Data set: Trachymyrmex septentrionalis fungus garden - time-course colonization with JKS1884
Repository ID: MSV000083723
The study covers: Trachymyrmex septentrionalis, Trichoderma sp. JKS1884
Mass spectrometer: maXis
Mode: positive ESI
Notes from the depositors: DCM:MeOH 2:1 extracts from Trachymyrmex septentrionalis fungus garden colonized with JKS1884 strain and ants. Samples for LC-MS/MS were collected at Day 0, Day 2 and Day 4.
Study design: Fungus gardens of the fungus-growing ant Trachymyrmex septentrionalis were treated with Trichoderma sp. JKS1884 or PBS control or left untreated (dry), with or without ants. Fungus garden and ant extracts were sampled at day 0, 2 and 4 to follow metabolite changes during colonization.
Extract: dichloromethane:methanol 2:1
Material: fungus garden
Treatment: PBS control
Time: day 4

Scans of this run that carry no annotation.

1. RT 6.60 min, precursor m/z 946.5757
strong (>20%)	837.4869, 770.4915, 769.4818, 752.4328, 667.3826, 454.2668, 341.1842
weak (<20%)	838.4908, 771.4882, 768.5024, 753.4334, 668.3757, 524.3051, 426.2325, 395.2647, 342.1815, 282.1812, 256.1285

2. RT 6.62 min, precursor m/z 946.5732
strong (>20%)	770.4923, 769.4890, 768.4960, 752.4318, 738.4061, 440.2472, 395.2662, 341.1841
weak (<20%)	851.5046, 837.4805, 739.4186, 668.3806, 667.3735, 653.3685, 454.2595, 355.1930, 282.1825, 256.1340

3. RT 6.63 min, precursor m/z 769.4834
strong (>20%)	283.1852, 282.1825, 197.1299, 184.0740, 169.1390
weak (<20%)	767.4465, 447.2374, 395.2628, 333.2027, 313.2104, 311.1484, 282.1487, 246.1904, 187.1104, 181.0835, 164.0097, 145.1029, 135.0860

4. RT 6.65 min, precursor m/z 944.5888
strong (>20%)	851.4999, 770.4926, 769.4986, 768.5023, 739.4258, 738.4135, 653.3624, 467.3141, 440.2497, 395.2621, 356.1979, 355.1963
weak (<20%)	654.3621, 568.3110, 523.3313, 442.2577, 371.2200, 282.1812

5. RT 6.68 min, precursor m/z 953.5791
strong (>20%)	770.4843, 769.4816, 738.4139, 653.3611, 440.2479, 355.1967
weak (<20%)	852.5031, 851.4996, 771.4905, 739.4187, 654.3608, 652.3649, 568.3080, 523.3196, 441.2523, 395.2616, 375.2254, 282.1801

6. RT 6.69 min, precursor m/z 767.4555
strong (>20%)	607.3403, 573.3454, 461.2497, 447.2322, 395.2617, 282.1814, 184.0721
weak (<20%)	767.4556, 608.3474, 523.3231, 448.2348, 445.2573, 335.1446, 333.2021, 283.1818, 263.1238, 197.1316, 169.1368

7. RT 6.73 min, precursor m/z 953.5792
strong (>20%)	770.4867, 769.4823, 738.4145, 653.3633, 440.2495, 355.1948
weak (<20%)	851.5015, 771.4924, 740.4215, 739.4229, 654.3662, 652.3705, 523.3282, 441.2544, 395.2654, 375.2268, 282.1813, 270.1434

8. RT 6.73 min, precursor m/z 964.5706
strong (>20%)	792.4691, 791.4603, 738.4200, 653.3587, 440.2501
weak (<20%)	851.4967, 793.4688, 770.4781, 769.4836, 740.4078, 739.4092, 674.3432, 654.3736, 441.2539, 375.2242, 356.2180, 355.2010, 270.1431

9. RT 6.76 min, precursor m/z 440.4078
strong (>20%)	440.4058, 341.3253, 340.3197, 283.2622
weak (<20%)	368.3480, 366.3330, 342.3154, 300.2894, 284.2704, 277.1224, 269.1898, 248.1617, 175.0766, 135.0851, 123.1247, 121.1029, 107.0851, 102.0953

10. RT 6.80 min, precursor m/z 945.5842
strong (>20%)	770.4893, 769.4842, 738.4182, 653.3642, 440.2519, 395.2638, 355.1986
weak (<20%)	922.5254, 852.5075, 851.4972, 771.4978, 739.4173, 654.3654, 652.3644, 441.2521, 375.2226, 282.1831, 270.1455

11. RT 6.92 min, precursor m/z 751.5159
strong (>20%)	751.5177
weak (<20%)	710.5223, 709.5157, 694.5104, 692.4966, 611.5668, 606.5582, 589.5656, 570.5254, 568.5069, 407.2047, 307.1472, 279.2341, 209.1220, 185.0789, 184.0730, 164.0104, 161.1356

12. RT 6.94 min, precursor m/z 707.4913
strong (>20%)	707.4910
weak (<20%)	705.4543, 566.5510, 505.3214, 364.2829, 317.2070, 271.1010, 265.1109, 251.0937, 249.1290, 231.1327, 223.1315, 207.1029, 184.0759, 173.1175, 138.0476, 97.1039, 95.0909

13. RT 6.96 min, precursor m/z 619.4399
strong (>20%)	619.4379, 540.0057
weak (<20%)	558.0153, 541.0036, 478.9779, 477.9874, 475.9931, 457.9809, 455.9863, 415.9708, 413.9746, 393.9709, 353.9562, 351.9579, 331.9550, 291.9369, 290.9240, 289.9427

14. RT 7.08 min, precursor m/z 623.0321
strong (>20%)	623.0315, 558.0170, 540.0064, 477.9893, 475.9935, 393.9701
weak (<20%)	541.0093, 457.9836, 455.9862, 415.9720, 413.9742, 395.9664, 353.9543, 351.9608, 331.9532, 329.9570, 289.9438, 269.9380

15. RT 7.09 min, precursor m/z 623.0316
strong (>20%)	623.0328, 558.0175, 540.0063, 477.9894, 475.9933, 455.9868, 393.9706
weak (<20%)	541.0091, 478.9915, 457.9838, 415.9721, 413.9783, 395.9673, 353.9539, 351.9597, 331.9536, 290.9274, 289.9435

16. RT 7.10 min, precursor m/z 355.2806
strong (>20%)	339.3760, 338.3756, 296.3282, 184.0764
weak (<20%)	355.2791, 298.3292, 297.3304, 294.3135, 284.3294, 208.2090, 207.1979, 206.1925, 201.0636, 195.1398, 191.1813, 125.0045, 117.0764, 100.1204

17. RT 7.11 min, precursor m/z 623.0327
strong (>20%)	623.0318, 558.0175, 540.0056, 477.9902, 475.9941, 393.9704
weak (<20%)	559.0172, 541.0085, 457.9843, 455.9863, 415.9702, 413.9756, 395.9648, 351.9576, 333.9515, 331.9549, 289.9447, 287.9466

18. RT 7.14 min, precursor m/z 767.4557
strong (>20%)	449.2435, 435.2332, 184.0744, 164.0105
weak (<20%)	767.4464, 625.5127, 595.3452, 517.3561, 491.2708, 433.2582, 423.2343, 407.2355, 405.2507, 333.2011, 323.1495, 263.1280, 223.1306, 185.0784

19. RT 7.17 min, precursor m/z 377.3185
strong (>20%)	377.3188, 159.1197, 157.1035
weak (<20%)	253.1940, 251.1803, 237.1608, 197.1344, 185.1351, 173.1337, 171.1203, 160.1239, 158.1068, 155.0875, 149.1352, 142.0792, 131.0899, 121.1058, 107.0892

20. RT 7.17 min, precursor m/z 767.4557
strong (>20%)	435.2263, 184.0750, 164.0114
weak (<20%)	767.4655, 626.5273, 603.5410, 595.3547, 507.2562, 449.2500, 423.2293, 405.2195, 335.1527, 323.1441, 223.1285, 195.1042, 185.0823, 153.0550, 120.9711

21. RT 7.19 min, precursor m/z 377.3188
strong (>20%)	377.3218, 159.1205, 157.1032
weak (<20%)	253.1933, 237.1643, 211.1517, 209.1332, 197.1326, 183.1199, 171.1200, 163.1487, 160.1245, 158.1042, 155.0871, 149.1323, 143.0849, 142.0803, 107.0858

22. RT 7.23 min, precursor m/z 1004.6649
strong (>20%)	1004.6633
weak (<20%)	1002.6749, 945.6395, 944.6263, 759.5175, 758.5182, 631.3668, 548.2747, 466.3067, 368.2529, 353.2572, 255.2199, 237.1422, 233.1217, 207.1744, 184.0717, 173.1218, 149.1352

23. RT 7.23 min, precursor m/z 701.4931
strong (>20%)	701.4943
weak (<20%)	673.4963, 439.2456, 392.2470, 343.1842, 303.1545, 263.1347, 259.2480, 247.0932, 235.1031, 231.1363, 210.0518, 185.0779, 184.0753, 181.0826, 149.1345, 135.1230, 133.0956

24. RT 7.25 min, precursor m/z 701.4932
strong (>20%)	701.4949, 184.0748
weak (<20%)	673.4979, 652.4939, 606.4950, 576.3673, 503.3039, 472.3843, 351.2538, 335.2118, 281.0959, 218.1936, 177.1687, 171.1198, 163.1159, 151.1548, 121.1046, 95.0936

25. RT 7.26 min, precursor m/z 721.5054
strong (>20%)	721.5070
weak (<20%)	718.4568, 578.5234, 577.5229, 435.2786, 351.2173, 349.1604, 339.2856, 333.2170, 319.2262, 254.1139, 247.1279, 199.1164, 195.1167, 184.0757, 171.1205, 145.0746, 122.1083

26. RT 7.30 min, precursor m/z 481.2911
strong (>20%)	481.2911, 355.2234
weak (<20%)	396.2528, 373.2308, 357.2268, 356.2268, 247.1312

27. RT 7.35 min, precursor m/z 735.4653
strong (>20%)	648.3782, 647.3783, 487.2612, 184.0753
weak (<20%)	613.3641, 576.3584, 575.3539, 557.3475, 501.2805, 488.2691, 475.2646, 463.2648, 447.2322, 335.2165, 333.1993, 317.2068, 207.1001, 185.0783

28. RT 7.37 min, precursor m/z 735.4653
strong (>20%)	575.3533, 487.2675, 423.2373, 335.2186, 184.0755
weak (<20%)	648.3749, 647.3791, 589.3691, 576.3579, 557.3467, 447.2363, 435.2350, 407.2412, 405.2624, 263.1250, 221.1148, 207.0992, 185.0800

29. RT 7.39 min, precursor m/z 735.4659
strong (>20%)	647.3752, 607.3495, 575.3524, 487.2655, 461.2478, 447.2344, 184.0756
weak (<20%)	735.4633, 648.3750, 576.3580, 573.3314, 463.2652, 448.2393, 445.2563, 407.2374, 263.1244, 207.0996, 185.0782

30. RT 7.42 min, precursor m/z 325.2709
strong (>20%)	325.2710
weak (<20%)	323.3528, 284.3305, 261.2019, 228.1211, 225.1115, 196.2141, 176.1542, 175.1487, 164.1530, 163.1131, 145.0580, 133.0734, 120.0916, 107.0845, 97.1087, 97.0732, 95.0833

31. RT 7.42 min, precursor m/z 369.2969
strong (>20%)	369.2975
weak (<20%)	367.2140, 352.3960, 324.6998, 324.3582, 324.3296, 297.1587, 295.2307, 282.3120, 277.3317, 241.1960, 209.2125, 193.0921, 184.0732, 153.0738, 129.0504, 111.0519, 95.0980

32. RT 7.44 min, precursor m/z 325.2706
strong (>20%)	325.2689, 307.1908, 282.3109, 238.1573, 226.1264, 225.1091, 225.0835, 197.1008, 151.1569, 149.0633, 145.1034, 143.0886, 123.1233, 109.1051

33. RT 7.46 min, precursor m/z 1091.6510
strong (>20%)	1091.6558, 1089.6549, 1089.6082, 934.5881, 827.4935, 667.6394, 666.6418, 627.3464, 589.3359, 251.1291
weak (<20%)	971.5529, 933.5604, 751.4334, 583.3124, 489.2582, 459.2221, 445.2493, 184.0731

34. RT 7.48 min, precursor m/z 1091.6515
strong (>20%)	1091.6478, 1089.6283, 1045.6210, 934.5674, 933.5573, 773.4440, 709.3953, 697.3840, 667.6424, 666.6347, 601.3412, 429.2229
weak (<20%)	827.4897, 787.4619, 715.4291, 655.3851, 589.3392, 405.2172

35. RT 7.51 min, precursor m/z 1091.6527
strong (>20%)	1091.6537, 1089.6357, 1057.6392, 1045.6000, 934.5619, 933.5560, 897.5159, 773.4558, 667.6406, 666.6353, 627.3447, 603.3497, 589.3206, 587.3211, 547.3273, 461.2514, 443.2435, 389.2271

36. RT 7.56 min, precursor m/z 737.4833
strong (>20%)	737.4792, 223.1337, 184.0746
weak (<20%)	607.3484, 577.3795, 573.3654, 573.3344, 435.2403, 423.2351, 405.2567, 349.1594, 335.1430, 333.2068, 295.1483, 293.1317, 263.1264, 251.1287, 207.1014

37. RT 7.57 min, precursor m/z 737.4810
strong (>20%)	737.4772, 577.3742, 423.2352, 263.1275, 223.1310, 184.0751, 139.0395
weak (<20%)	607.3530, 578.3760, 573.3409, 519.2516, 447.2314, 435.2314, 407.2402, 335.1453, 323.1440, 211.0610, 207.1021

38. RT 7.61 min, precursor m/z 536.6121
strong (>20%)	536.6093
weak (<20%)	534.6347, 534.5798, 437.2534, 395.2526, 373.1695, 365.2422, 284.3253, 229.1532, 223.0623, 215.1424, 207.0932, 177.0917, 173.1146, 151.1524, 143.0865, 113.1097, 105.0787

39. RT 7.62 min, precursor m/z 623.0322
strong (>20%)	623.0323, 558.0154, 540.0055, 477.9887, 475.9924, 455.9858, 393.9712
weak (<20%)	541.0084, 478.9892, 457.9808, 415.9723, 413.9766, 395.9652, 353.9561, 351.9579, 333.9482, 331.9519, 289.9417

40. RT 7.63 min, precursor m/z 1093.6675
strong (>20%)	1093.6693, 1005.5852, 667.6438
weak (<20%)	1091.6613, 1089.6256, 1059.6671, 934.5671, 933.5563, 821.4764, 753.4471, 727.4338, 699.4396, 668.6482, 666.6326, 628.3569, 599.3456, 429.2237, 333.2060

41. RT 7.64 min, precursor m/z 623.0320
strong (>20%)	623.0325, 558.0150, 540.0053, 477.9884, 475.9935, 455.9878, 393.9690
weak (<20%)	559.0193, 541.0070, 457.9816, 415.9712, 413.9769, 395.9644, 351.9582, 331.9524, 291.9387, 289.9432, 287.9477

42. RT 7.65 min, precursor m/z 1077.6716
strong (>20%)	1077.6754, 1075.6522, 917.5614
weak (<20%)	1073.6459, 1043.6541, 1029.6473, 989.5911, 931.5643, 918.5755, 899.5582, 883.5713, 771.4589, 755.4702, 687.3994, 613.3542, 349.1926, 333.2003, 237.1088

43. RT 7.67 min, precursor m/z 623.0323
strong (>20%)	623.0321, 558.0179, 540.0062, 477.9901, 475.9922, 393.9709
weak (<20%)	541.0096, 457.9826, 455.9863, 415.9729, 413.9745, 373.9635, 353.9546, 351.9600, 331.9536, 290.9289, 289.9422, 269.9393

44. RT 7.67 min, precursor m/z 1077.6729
strong (>20%)	1077.6740, 1075.6570, 917.5593
weak (<20%)	1073.6456, 989.5864, 918.5841, 915.5818, 899.5628, 771.4741, 757.4439, 756.4798, 755.4370, 753.4567, 643.3679, 615.3547, 603.3494, 587.3552, 333.1980

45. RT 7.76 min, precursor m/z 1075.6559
strong (>20%)	1075.6613, 1073.6409, 916.5640, 915.5626, 771.4491, 753.4616, 715.4357, 699.4414, 653.3652, 603.3616, 589.3459, 571.3641, 561.3083, 445.2519, 109.1056
weak (<20%)	643.3718, 587.3467, 577.3275

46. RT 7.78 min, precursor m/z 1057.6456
strong (>20%)	1057.6487, 969.5636, 901.5670, 899.5333, 811.4523, 795.4921, 777.4790, 741.4333, 740.4768, 699.4415, 641.3569, 630.3679, 629.3655, 613.3583, 559.3448, 539.2955, 445.2534, 347.1830

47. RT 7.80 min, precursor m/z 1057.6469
strong (>20%)	1057.6493, 969.5618, 901.5657, 900.5617, 899.5458, 811.4600, 742.4574, 741.4542, 729.4586, 723.4426, 717.4496, 683.4316, 653.3615, 641.3724, 630.3688, 629.3658, 557.3382, 389.2334

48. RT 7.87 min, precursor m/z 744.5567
strong (>20%)	605.5482, 604.5358, 603.5345, 184.0746
weak (<20%)	606.5509, 339.2840, 308.2933, 292.2631, 275.2365, 274.2511, 272.2583, 267.2677, 265.2507, 263.2369, 257.2243, 135.1205, 109.1061, 95.0914

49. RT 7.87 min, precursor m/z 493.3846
strong (>20%)	493.3841
weak (<20%)	491.3507, 457.3510, 452.3245, 451.3252, 445.3845, 375.2248, 268.2713, 263.2072, 203.1826, 190.0564, 184.0767, 151.1525, 149.0661, 137.0966, 134.0639, 124.1213, 107.0904

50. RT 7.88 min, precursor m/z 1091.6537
strong (>20%)	1091.6539, 933.5615, 761.4467, 755.4662, 715.4348, 671.3813, 667.6455, 666.6371, 657.3645, 603.3524, 601.3506, 589.3292, 585.3335, 574.3453, 475.2627, 461.2520, 421.2116, 417.2261

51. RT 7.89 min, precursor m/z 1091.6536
strong (>20%)	1091.6554, 934.5601, 933.5632, 889.5764, 761.4487, 727.4555, 667.6459, 666.6350, 645.3594, 643.3842, 617.3647, 615.3618, 601.3373, 590.3378, 589.3340, 545.3073, 431.2456, 429.2226

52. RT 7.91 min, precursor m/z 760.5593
strong (>20%)	184.0753
weak (<20%)	308.2571, 292.2623, 291.2495, 290.2466, 278.2495, 275.2378, 274.2520, 274.2314, 273.2217, 272.2587, 261.2191, 257.2254, 185.0781, 156.1043, 145.1045, 138.0945, 126.0961

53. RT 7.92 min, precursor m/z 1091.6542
strong (>20%)	1091.6588, 933.5568, 901.5846, 803.4876, 797.5172, 757.4456, 741.4464, 671.3752, 667.6411, 666.6412, 615.3595, 589.3292, 519.2880, 477.2448, 449.2534, 405.2242, 377.2262, 333.2001

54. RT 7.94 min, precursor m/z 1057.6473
strong (>20%)	1057.6510, 1023.6534, 972.5709, 971.5757, 901.5658, 867.5469, 851.5246, 755.4685, 753.4677, 741.4495, 739.4417, 681.3933, 669.3951, 641.3647, 617.3665, 601.3362, 445.2514, 331.1838

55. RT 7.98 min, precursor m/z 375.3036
strong (>20%)	375.3036, 251.1782, 250.1695, 249.1649, 235.1505, 223.1519, 211.1487, 209.1331, 208.1254, 197.1302, 196.1234, 195.1193, 157.1033
weak (<20%)	221.1332, 210.1435, 207.1208, 194.1115, 159.1227

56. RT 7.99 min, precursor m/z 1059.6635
strong (>20%)	1059.6671, 971.5745, 902.5717, 901.5663, 813.4742, 743.4648, 741.4460, 589.3340, 405.2277
weak (<20%)	1057.6565, 1013.6152, 867.5449, 755.4728, 667.3826, 655.3888, 643.3755, 629.3707, 557.3480

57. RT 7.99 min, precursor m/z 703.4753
strong (>20%)	616.3947, 615.3863, 597.3755, 527.2947, 463.2652, 391.2426, 335.2188, 317.2102, 303.1559, 247.1322, 223.1315, 209.1148, 184.0751
weak (<20%)	528.3024, 486.2960, 475.2683, 433.2592, 375.1759

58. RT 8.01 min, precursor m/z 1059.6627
strong (>20%)	1059.6665, 971.5677, 902.5746, 901.5696, 813.4730, 755.4691, 743.4698, 741.4537, 629.3654, 589.3307
weak (<20%)	867.5518, 739.4695, 701.3798, 655.3731, 643.3824, 641.3677, 590.3361, 587.3538

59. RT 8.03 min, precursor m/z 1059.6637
strong (>20%)	1059.6654, 1025.6608, 1013.6100, 901.5613, 741.4513, 613.3326, 589.3364, 429.2276
weak (<20%)	1026.6615, 971.5692, 902.5638, 813.4806, 753.4483, 743.4636, 655.3821, 643.3848, 629.3741, 601.3384

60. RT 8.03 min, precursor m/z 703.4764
strong (>20%)	575.3573, 487.2680, 463.2692, 184.0749
weak (<20%)	615.3869, 576.3593, 557.3428, 488.2726, 475.2667, 446.2639, 435.2345, 423.2374, 391.2481, 335.2159, 335.1502, 263.1252, 223.1323, 207.0992
